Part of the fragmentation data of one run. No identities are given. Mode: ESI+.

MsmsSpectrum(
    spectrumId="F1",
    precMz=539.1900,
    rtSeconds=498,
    mz=[454.1832, 453.1752, 368.1421, 367.1585, 367.1371, 282.1020, 281.1090, 281.0997, 195.0756, 195.0637],
    rel_int=[0.13, 0.84, 0.17, 0.07, 1.00, 0.12, 0.42, 0.75, 0.11, 0.14]
)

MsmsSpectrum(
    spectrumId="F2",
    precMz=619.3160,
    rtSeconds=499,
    mz=[602.3541, 597.8315, 579.1855, 579.1323, 577.2000, 540.1144, 522.2208, 515.2722, 492.2093, 413.1236, 410.8804, 386.9757, 324.1456, 296.1353, 283.3163, 271.9732, 242.9519, 229.0487, 217.1252, 171.1108, 155.0804, 125.0982],
    rel_int=[0.37, 0.63, 0.49, 0.43, 0.31, 0.33, 0.36, 0.32, 0.32, 0.33, 1.00, 0.36, 0.31, 0.41, 0.31, 0.33, 0.32, 0.40, 0.36, 0.32, 0.53, 0.31]
)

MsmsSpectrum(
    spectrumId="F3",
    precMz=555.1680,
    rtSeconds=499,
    mz=[526.0190, 524.2733, 511.3394, 497.2523, 493.2841, 481.2253, 477.0741, 448.2755, 438.2054, 423.2549, 369.1758, 362.1757, 335.0168, 330.1734, 329.9641, 315.1440, 309.1393, 305.2487, 292.1970, 268.0868, 195.1200, 96.0877],
    rel_int=[0.32, 0.88, 0.44, 0.36, 0.37, 0.45, 1.00, 0.51, 0.55, 0.76, 0.44, 0.37, 0.29, 0.29, 0.32, 0.35, 0.48, 0.35, 0.37, 0.44, 0.35, 0.40]
)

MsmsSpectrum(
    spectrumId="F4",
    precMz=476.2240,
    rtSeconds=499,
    mz=[459.3142, 459.1966, 435.2287, 432.4032, 421.2452, 415.1828, 396.1240, 389.2596, 377.2730, 377.2570, 371.1781, 359.2412, 322.1367, 311.2438, 293.1386, 287.2062, 277.1404, 226.9263, 152.1015, 112.1193, 112.1125, 105.0378],
    rel_int=[0.22, 0.16, 0.16, 0.17, 0.22, 0.19, 0.38, 0.16, 0.19, 0.25, 0.26, 0.24, 0.26, 0.17, 0.16, 0.22, 0.15, 0.22, 0.22, 0.45, 1.00, 0.18]
)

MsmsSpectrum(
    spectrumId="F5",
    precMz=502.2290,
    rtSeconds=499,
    mz=[492.9532, 485.2569, 445.2274, 442.2618, 421.1410, 398.3040, 380.1495, 379.1370, 376.8816, 375.1796, 369.2425, 344.1010, 321.3390, 311.2899, 287.1712, 283.0980, 283.0781, 271.1207, 229.0489, 219.1369, 209.1252, 77.0460],
    rel_int=[0.83, 0.43, 0.60, 0.53, 0.52, 0.47, 0.66, 0.50, 0.50, 0.53, 1.00, 0.48, 0.59, 0.93, 0.43, 0.45, 0.47, 0.57, 0.43, 0.52, 0.62, 0.41]
)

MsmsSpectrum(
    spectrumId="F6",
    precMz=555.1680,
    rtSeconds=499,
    mz=[537.2625, 526.2652, 514.1860, 503.3606, 497.2384, 485.2029, 472.2491, 456.1798, 438.2339, 412.1746, 389.6837, 355.2388, 339.1418, 277.1497, 253.0492, 240.8836, 230.1214, 228.1440, 215.1389, 210.0861, 168.0606, 133.0835],
    rel_int=[1.00, 0.37, 0.25, 0.46, 0.49, 0.26, 0.47, 0.48, 0.35, 0.66, 0.49, 0.36, 0.52, 0.39, 0.24, 0.54, 0.47, 0.24, 0.45, 0.51, 0.25, 0.56]
)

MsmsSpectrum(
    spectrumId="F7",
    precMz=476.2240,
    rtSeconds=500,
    mz=[476.2228, 435.2422, 401.2745, 395.2454, 395.1175, 395.0787, 395.0360, 390.7540, 366.1511, 365.1387, 334.1815, 334.1434, 331.2487, 310.2401, 270.1471, 261.1203, 261.0749, 232.1489, 207.0682, 152.1061, 112.1121, 105.0356],
    rel_int=[0.22, 0.11, 0.19, 0.17, 0.14, 0.12, 0.15, 0.24, 0.12, 0.16, 0.16, 0.12, 0.11, 0.11, 0.13, 0.18, 0.11, 0.23, 0.11, 0.11, 1.00, 0.25]
)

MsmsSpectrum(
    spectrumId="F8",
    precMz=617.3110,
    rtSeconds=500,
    mz=[606.2169, 601.4087, 601.3042, 596.2988, 582.2654, 517.2081, 511.2577, 495.9500, 494.2695, 455.2468, 435.2295, 419.0925, 376.2213, 339.1877, 296.1535, 275.0617, 251.1052, 229.0545, 210.1017, 194.0992, 161.1400, 117.0927],
    rel_int=[0.60, 1.00, 0.53, 0.81, 0.86, 0.91, 0.79, 0.45, 0.62, 0.84, 0.47, 0.45, 0.59, 0.76, 0.83, 0.45, 0.50, 0.45, 0.52, 0.45, 0.74, 0.57]
)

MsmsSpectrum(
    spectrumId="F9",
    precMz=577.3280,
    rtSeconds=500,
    mz=[565.9648, 560.3996, 559.3040, 534.3498, 521.2778, 496.9623, 496.2632, 485.2352, 477.7959, 465.0933, 464.2323, 463.2375, 459.2568, 454.9640, 447.2534, 392.7183, 347.1808, 328.9137, 253.0701, 232.1092, 198.0849, 168.1009],
    rel_int=[0.61, 0.57, 0.93, 0.59, 0.52, 0.59, 0.55, 0.64, 0.50, 0.68, 0.70, 0.91, 0.61, 1.00, 0.50, 0.70, 0.59, 0.59, 0.79, 0.55, 0.57, 0.55]
)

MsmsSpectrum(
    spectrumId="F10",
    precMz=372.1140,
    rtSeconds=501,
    mz=[355.1430, 355.0741, 354.1375, 339.0335, 331.2549, 330.1423, 329.1406, 324.1938, 299.0957, 267.0011, 262.0919, 218.1212, 211.1244, 211.1157, 210.0869, 204.0026, 185.1377, 178.0892, 168.0461, 123.0494, 123.0420, 110.0335],
    rel_int=[0.08, 0.14, 0.18, 0.07, 0.13, 0.26, 0.28, 0.07, 0.10, 1.00, 0.13, 0.09, 0.21, 0.07, 0.16, 0.08, 0.12, 0.13, 0.10, 0.10, 0.19, 0.52]
)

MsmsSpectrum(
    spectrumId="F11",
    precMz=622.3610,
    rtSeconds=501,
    mz=[617.6397, 604.3714, 594.3914, 594.2928, 579.7731, 551.3696, 520.3705, 498.9679, 489.7933, 477.2112, 473.2437, 467.7462, 450.7436, 343.2569, 339.2445, 335.2158, 335.1446, 281.1836, 211.1006, 179.1215, 134.0643, 133.1015],
    rel_int=[0.78, 0.44, 0.44, 1.00, 0.82, 0.83, 0.55, 0.55, 0.62, 0.44, 0.75, 0.50, 0.92, 0.53, 0.53, 0.46, 0.52, 0.71, 0.46, 0.69, 0.60, 0.43]
)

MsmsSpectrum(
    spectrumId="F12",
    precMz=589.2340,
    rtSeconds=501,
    mz=[574.2621, 571.3570, 571.0917, 553.3354, 553.1747, 547.2924, 547.2682, 544.2687, 513.2020, 505.1794, 502.2720, 485.2397, 483.3727, 481.2371, 471.1657, 415.4619, 374.1909, 327.1670, 272.0139, 222.0667, 203.1695, 103.0630],
    rel_int=[0.43, 0.43, 0.98, 0.62, 0.42, 1.00, 0.67, 0.42, 0.38, 0.37, 0.37, 0.42, 0.43, 0.40, 0.47, 0.60, 0.40, 0.35, 0.45, 0.47, 0.58, 0.40]
)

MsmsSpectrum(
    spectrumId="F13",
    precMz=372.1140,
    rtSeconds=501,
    mz=[354.1281, 331.1960, 330.1438, 329.1370, 329.1198, 319.0798, 289.1479, 286.1800, 273.1070, 267.0062, 266.9936, 239.1071, 235.0986, 225.0881, 211.1116, 210.0895, 179.0469, 167.0792, 140.1111, 123.0460, 110.0366, 110.0289],
    rel_int=[0.31, 0.15, 0.16, 0.27, 0.18, 0.13, 0.15, 0.13, 0.29, 0.17, 0.20, 0.18, 0.10, 0.13, 0.16, 0.22, 0.14, 0.12, 0.14, 0.31, 1.00, 0.59]
)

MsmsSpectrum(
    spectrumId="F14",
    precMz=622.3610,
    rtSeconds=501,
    mz=[605.3931, 597.3406, 592.3735, 592.3209, 591.2301, 561.2490, 539.9727, 505.2653, 503.2661, 502.2253, 468.2666, 447.2170, 419.2404, 413.2138, 389.8416, 333.2127, 317.1101, 287.1249, 283.1190, 266.1688, 238.1303, 153.1010],
    rel_int=[0.78, 0.82, 0.55, 0.58, 0.60, 0.56, 0.84, 0.51, 0.51, 0.64, 0.62, 0.73, 0.71, 0.56, 0.62, 0.51, 0.53, 1.00, 0.53, 0.62, 0.73, 0.51]
)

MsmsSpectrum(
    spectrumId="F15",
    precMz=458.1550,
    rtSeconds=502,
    mz=[418.1405, 417.1554, 417.0251, 415.1817, 411.1784, 398.1730, 397.1631, 363.2489, 355.2881, 353.2361, 339.0889, 332.1755, 332.1183, 331.1158, 302.1711, 277.1462, 257.1765, 227.2230, 210.0844, 181.1483, 165.1364, 125.0028],
    rel_int=[0.32, 0.18, 0.22, 1.00, 0.45, 0.31, 0.79, 0.18, 0.24, 0.18, 0.18, 0.22, 0.33, 0.29, 0.24, 0.24, 0.18, 0.18, 0.24, 0.24, 0.39, 0.29]
)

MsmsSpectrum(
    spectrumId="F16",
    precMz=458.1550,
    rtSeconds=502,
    mz=[441.2247, 440.2601, 417.1800, 415.1792, 413.2598, 411.1788, 398.1605, 397.1787, 397.1667, 384.2849, 384.1406, 335.8292, 331.1316, 327.1175, 315.1009, 304.1393, 244.1825, 242.0367, 225.1618, 210.0857, 209.0874, 183.1014],
    rel_int=[0.53, 0.33, 0.34, 0.45, 0.60, 0.33, 1.00, 0.40, 0.94, 0.36, 0.37, 0.32, 0.68, 0.30, 0.30, 0.29, 0.38, 0.46, 0.50, 0.45, 0.36, 0.55]
)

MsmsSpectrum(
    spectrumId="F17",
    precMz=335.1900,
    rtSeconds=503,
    mz=[320.1808, 298.0880, 294.1561, 293.1307, 289.1762, 278.1794, 277.1740, 254.1409, 251.1681, 226.1715, 209.1084, 208.1742, 205.0744, 195.0314, 190.1535, 180.0645, 177.0329, 167.1045, 148.0817, 124.1291, 109.0410, 83.0895],
    rel_int=[0.21, 0.23, 0.41, 0.38, 0.40, 0.18, 1.00, 0.39, 0.23, 0.60, 0.24, 0.20, 0.20, 0.20, 0.19, 0.22, 0.18, 0.19, 0.24, 0.42, 0.23, 0.19]
)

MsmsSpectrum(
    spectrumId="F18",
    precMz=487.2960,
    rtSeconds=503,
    mz=[469.2364, 447.2432, 443.2152, 429.3140, 427.1864, 414.1834, 406.1165, 362.0934, 318.1588, 315.1479, 263.1059, 260.1165, 211.0717, 209.1183, 207.0716, 167.0739, 151.0729, 119.0840, 112.1100, 109.0681, 98.9831, 83.0893],
    rel_int=[0.60, 0.70, 0.43, 0.60, 0.47, 0.58, 0.43, 0.43, 0.62, 0.45, 0.42, 0.67, 0.57, 1.00, 0.53, 0.48, 0.65, 0.47, 0.53, 0.48, 0.73, 0.67]
)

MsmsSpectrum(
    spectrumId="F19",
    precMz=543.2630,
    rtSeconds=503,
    mz=[535.2775, 534.7725, 507.4963, 503.3472, 487.1950, 471.2876, 461.3178, 458.7594, 429.2211, 389.1556, 383.2555, 361.1774, 341.1468, 311.1497, 310.1573, 258.1370, 244.1125, 206.1323, 171.1522, 152.1039, 135.0810, 89.0623],
    rel_int=[1.00, 0.69, 0.38, 0.38, 0.39, 0.99, 0.41, 0.38, 0.39, 0.51, 0.78, 0.36, 0.43, 0.38, 0.49, 0.46, 0.64, 0.43, 0.46, 0.39, 0.50, 0.50]
)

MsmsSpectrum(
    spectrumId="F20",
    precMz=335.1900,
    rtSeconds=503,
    mz=[318.2182, 318.1802, 316.0712, 294.1552, 290.2478, 277.1797, 276.1574, 255.1244, 254.1693, 249.1434, 238.1279, 227.1361, 210.9409, 207.1372, 206.2040, 184.1487, 171.0372, 166.0193, 159.1230, 151.1133, 135.0894, 126.1321],
    rel_int=[0.20, 0.18, 0.28, 1.00, 0.16, 0.57, 0.23, 0.18, 0.25, 0.16, 0.23, 0.73, 0.19, 0.23, 0.49, 0.25, 0.16, 0.28, 0.23, 0.19, 0.22, 0.22]
)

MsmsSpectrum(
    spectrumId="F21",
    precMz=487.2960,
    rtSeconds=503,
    mz=[478.2328, 447.1414, 436.1479, 430.3069, 410.2059, 406.1874, 406.1336, 402.2213, 399.2908, 388.9273, 387.1893, 338.0655, 333.1697, 329.1626, 324.1948, 287.1003, 277.1418, 263.1633, 247.0271, 235.0948, 228.1017, 226.0638],
    rel_int=[0.48, 0.53, 0.61, 0.50, 0.44, 0.82, 0.45, 0.44, 1.00, 0.42, 0.42, 0.85, 0.44, 0.50, 0.44, 0.65, 0.40, 0.73, 0.53, 0.52, 0.53, 0.53]
)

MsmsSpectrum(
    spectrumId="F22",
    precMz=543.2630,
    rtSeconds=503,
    mz=[503.2730, 503.2180, 498.2730, 462.2311, 449.2501, 436.7404, 400.2571, 391.1575, 379.1230, 367.0043, 361.1745, 337.1746, 317.1547, 297.1290, 295.1714, 279.1376, 257.1262, 257.0138, 222.1169, 207.0654, 191.1115, 105.0761],
    rel_int=[0.53, 0.73, 0.57, 0.59, 0.96, 0.53, 0.65, 0.69, 1.00, 0.55, 0.65, 0.55, 0.59, 0.53, 0.73, 0.82, 0.53, 0.88, 0.51, 0.51, 0.55, 0.90]
)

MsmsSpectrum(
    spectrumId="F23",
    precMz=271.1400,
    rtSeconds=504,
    mz=[253.1545, 238.1315, 230.1526, 215.1091, 213.1464, 213.1288, 211.1106, 202.1254, 199.1282, 197.1011, 193.1019, 187.1184, 183.1167, 173.0949, 172.0784, 170.0985, 161.0951, 155.0872, 151.1131, 123.1200, 106.0654, 105.0745],
    rel_int=[0.09, 0.10, 0.09, 0.23, 0.12, 0.16, 0.23, 0.09, 0.23, 0.12, 0.33, 0.12, 0.13, 1.00, 0.10, 0.11, 0.10, 0.49, 0.16, 0.23, 0.11, 0.08]
)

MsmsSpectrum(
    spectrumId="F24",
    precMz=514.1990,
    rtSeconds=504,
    mz=[478.2887, 474.3147, 457.2095, 439.3479, 433.1462, 413.6511, 413.1988, 338.1277, 313.1613, 292.1413, 290.1583, 289.1242, 279.1418, 277.1479, 274.1674, 226.0684, 223.1380, 175.1497, 175.0523, 167.1066, 161.0781, 129.0597],
    rel_int=[0.43, 0.54, 0.35, 0.43, 0.29, 0.35, 0.61, 0.31, 0.28, 0.85, 1.00, 0.28, 0.29, 0.32, 0.30, 0.34, 0.37, 0.36, 0.27, 0.57, 0.57, 0.38]
)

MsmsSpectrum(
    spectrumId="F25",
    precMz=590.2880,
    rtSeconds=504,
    mz=[572.3616, 563.3086, 562.3020, 560.6737, 542.2586, 536.2950, 532.3207, 531.3326, 529.3900, 501.2643, 472.3238, 447.1301, 407.8675, 407.1325, 406.2348, 400.6991, 379.9644, 265.1197, 238.9993, 229.1240, 210.9893, 203.1081],
    rel_int=[0.60, 0.82, 1.00, 0.93, 0.87, 0.53, 0.80, 0.53, 0.91, 0.58, 0.80, 0.53, 0.56, 0.67, 0.64, 0.64, 0.51, 0.93, 0.53, 0.91, 0.62, 0.51]
)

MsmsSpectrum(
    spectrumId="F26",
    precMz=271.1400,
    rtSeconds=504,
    mz=[253.1695, 253.1584, 216.1150, 215.1502, 213.1284, 211.1129, 210.1408, 197.1288, 197.1064, 193.1148, 193.1019, 183.1123, 173.0980, 173.0910, 165.0810, 157.1015, 155.0861, 146.0750, 132.0969, 131.0957, 123.1208, 123.1142],
    rel_int=[0.11, 0.13, 0.08, 0.09, 0.09, 0.09, 0.08, 0.15, 0.20, 0.12, 0.20, 0.08, 1.00, 0.41, 0.10, 0.09, 0.21, 0.11, 0.08, 0.15, 0.11, 0.12]
)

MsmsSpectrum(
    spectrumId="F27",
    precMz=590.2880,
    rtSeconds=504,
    mz=[573.3408, 572.6400, 567.5771, 533.3236, 533.2211, 518.3604, 513.1095, 509.2157, 483.1343, 454.2632, 453.0224, 419.2811, 414.1901, 385.2245, 380.1471, 376.0866, 369.9179, 345.1465, 291.1270, 289.1402, 264.1538, 204.9805],
    rel_int=[0.63, 0.98, 0.48, 0.40, 0.42, 0.47, 0.45, 0.37, 0.45, 0.58, 1.00, 0.37, 0.67, 0.55, 0.40, 0.37, 0.38, 0.63, 0.90, 0.47, 0.43, 0.38]
)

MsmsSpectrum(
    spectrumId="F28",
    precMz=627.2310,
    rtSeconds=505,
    mz=[619.8867, 615.6067, 597.3254, 577.8184, 574.6430, 562.2999, 536.2966, 479.2256, 414.1304, 398.2115, 397.2104, 393.2098, 378.1802, 365.1487, 314.1557, 285.1432, 247.1049, 207.1375, 207.0636, 139.1130, 131.0675, 100.1163],
    rel_int=[0.52, 0.45, 0.48, 0.36, 1.00, 0.65, 0.36, 0.41, 0.59, 0.45, 0.37, 0.52, 0.43, 0.59, 0.34, 0.45, 0.34, 0.41, 0.46, 0.39, 0.52, 0.34]
)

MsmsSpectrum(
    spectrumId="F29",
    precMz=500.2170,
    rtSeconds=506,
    mz=[483.3071, 463.2412, 459.1404, 450.2128, 431.7565, 429.2341, 418.1732, 378.1508, 378.1354, 337.1299, 337.1145, 327.2340, 290.1807, 279.2192, 266.1231, 217.7453, 212.0968, 211.0952, 145.1100, 134.1097, 110.0395, 89.0613],
    rel_int=[0.33, 0.20, 0.17, 0.24, 0.18, 0.19, 0.16, 0.20, 0.54, 0.15, 1.00, 0.15, 0.20, 0.18, 0.23, 0.23, 0.17, 0.52, 0.23, 0.26, 0.15, 0.30]
)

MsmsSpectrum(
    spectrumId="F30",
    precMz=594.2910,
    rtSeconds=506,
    mz=[576.2274, 572.3072, 565.7928, 553.2505, 553.1515, 534.2402, 507.2964, 458.2650, 436.2704, 407.1733, 402.6605, 393.2075, 382.1370, 366.1651, 351.2302, 343.1357, 280.0756, 239.1022, 235.0995, 195.1033, 133.0869, 105.0628],
    rel_int=[0.49, 0.76, 0.37, 1.00, 0.39, 0.37, 0.40, 0.52, 0.60, 0.42, 0.42, 0.48, 0.40, 0.40, 0.45, 0.51, 0.39, 0.39, 0.36, 0.55, 0.54, 0.36]
)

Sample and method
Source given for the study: cover crops
Preparation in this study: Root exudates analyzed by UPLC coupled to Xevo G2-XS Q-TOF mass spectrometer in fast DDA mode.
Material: root exudate
Project: CoverCrop RootExudates LCMS/MS DDA
